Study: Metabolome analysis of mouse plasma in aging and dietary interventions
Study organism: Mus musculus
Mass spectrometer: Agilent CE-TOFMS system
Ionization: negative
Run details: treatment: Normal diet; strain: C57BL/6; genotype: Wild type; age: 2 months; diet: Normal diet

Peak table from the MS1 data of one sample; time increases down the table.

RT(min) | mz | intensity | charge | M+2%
21.42 | 58.740 | 4.1e3 | - | -
21.42 | 121.406 | 1.8e3 | - | -
21.43 | 121.752 | 1.5e3 | - | -
21.44 | 120.766 | 2.8e3 | - | -
21.44 | 61.609 | 1.5e3 | - | -
21.44 | 65.997 | 1.5e3 | - | -
21.45 | 89.024 | 1.3e3 | - | -
21.46 | 58.972 | 4.5e3 | - | -
21.47 | 58.883 | 4.1e3 | - | -
21.47 | 60.482 | 4.0e3 | - | -
21.47 | 120.734 | 2.8e3 | - | -
21.47 | 60.863 | 2.7e3 | - | -
21.48 | 60.337 | 4.9e3 | - | -
21.48 | 118.185 | 2.0e3 | - | -
21.49 | 60.731 | 3.1e3 | - | -
21.49 | 61.645 | 1.6e3 | - | -
21.49 | 61.755 | 1.5e3 | - | -
21.50 | 194.984 | 2.7e3 | - | -
21.52 | 58.607 | 3.5e3 | - | -
21.52 | 61.563 | 1.6e3 | - | -
21.52 | 61.911 | 1.4e3 | - | -
21.53 | 61.094 | 3.1e3 | - | -
21.54 | 61.140 | 2.5e3 | - | -
21.54 | 121.688 | 1.6e3 | - | -
21.55 | 118.053 | 1.8e3 | - | -
21.56 | 194.989 | 2.6e3 | - | -
21.56 | 121.753 | 1.4e3 | - | -
21.57 | 121.227 | 2.2e3 | - | -
21.58 | 60.166 | 6.7e3 | - | -
21.59 | 58.549 | 3.0e3 | - | -
21.59 | 120.856 | 2.8e3 | - | -
21.59 | 120.766 | 2.7e3 | - | -
21.59 | 92.604 | 1.6e3 | - | -
21.60 | 62.149 | 1.4e3 | - | -
21.60 | 65.998 | 1.3e3 | - | -
21.62 | 60.799 | 2.9e3 | - | -
21.63 | 119.771 | 9.3e3 | - | -
21.63 | 60.184 | 6.6e3 | - | -
21.63 | 92.436 | 2.5e3 | - | -
21.63 | 150.043 | 1.5e3 | - | -
21.64 | 60.754 | 3.1e3 | - | -
21.64 | 92.649 | 1.5e3 | - | -
21.65 | 60.401 | 4.4e3 | - | -
21.66 | 77.996 | 4.0e3 | - | -
21.67 | 194.984 | 2.8e3 | - | -
21.67 | 60.949 | 2.5e3 | - | -
21.67 | 144.995 | 2.2e3 | - | -
21.68 | 94.015 | 4.2e3 | - | -
21.68 | 106.025 | 1.8e3 | - | -
21.68 | 89.024 | 1.6e3 | - | -
21.68 | 77.022 | 1.4e3 | - | -
21.69 | 118.520 | 1.7e3 | - | -
21.70 | 60.319 | 5.2e3 | - | -
21.72 | 62.028 | 2.7e3 | - | -
21.72 | 124.035 | 1.8e3 | - | -
21.72 | 92.677 | 1.4e3 | - | -
21.74 | 118.926 | 1.6e3 | - | -
21.75 | 120.325 | 4.9e3 | - | -
21.75 | 58.878 | 4.2e3 | - | -
21.75 | 118.806 | 1.7e3 | - | -
21.76 | 120.536 | 3.7e3 | - | -
21.76 | 61.792 | 1.5e3 | - | -
21.77 | 120.408 | 4.3e3 | - | -
21.77 | 61.340 | 2.0e3 | - | -
21.78 | 121.278 | 2.1e3 | - | -
21.79 | 60.166 | 6.8e3 | - | -
21.79 | 60.234 | 6.1e3 | - | -
21.79 | 60.410 | 4.5e3 | - | -
21.79 | 94.992 | 1.6e3 | - | -
21.80 | 120.645 | 3.2e3 | - | -
21.80 | 120.792 | 2.8e3 | - | -
21.82 | 119.924 | 7.1e3 | - | -
21.82 | 61.408 | 1.9e3 | - | -
21.84 | 194.988 | 2.6e3 | - | -
21.84 | 150.048 | 1.7e3 | - | -
21.85 | 60.808 | 2.8e3 | - | -
21.86 | 59.950 | 7.2e3 | - | -
21.86 | 92.492 | 2.1e3 | - | -
21.87 | 59.914 | 8.0e3 | - | -
21.87 | 122.042 | 2.5e3 | - | -
21.87 | 58.501 | 2.4e3 | - | -
21.87 | 106.021 | 1.8e3 | - | -
21.87 | 118.901 | 1.6e3 | - | -
21.88 | 60.745 | 3.0e3 | - | -
21.89 | 60.591 | 3.5e3 | - | -
21.89 | 118.077 | 1.9e3 | - | -
21.89 | 666.025 | 1.5e3 | - | -
21.91 | 60.121 | 8.5e3 | - | -
21.91 | 60.148 | 7.3e3 | - | -
21.91 | 60.509 | 3.9e3 | - | -
21.91 | 118.248 | 2.1e3 | - | -
21.91 | 61.609 | 1.6e3 | - | -
21.91 | 121.560 | 1.5e3 | - | -
21.91 | 121.855 | 1.3e3 | - | -
21.93 | 60.166 | 7.0e3 | - | -
21.93 | 194.989 | 2.6e3 | - | -
21.93 | 121.592 | 1.6e3 | - | -
21.93 | 344.977 | 1.6e3 | - | -
21.93 | 179.012 | 1.3e3 | - | -
21.94 | 59.932 | 7.5e3 | - | -
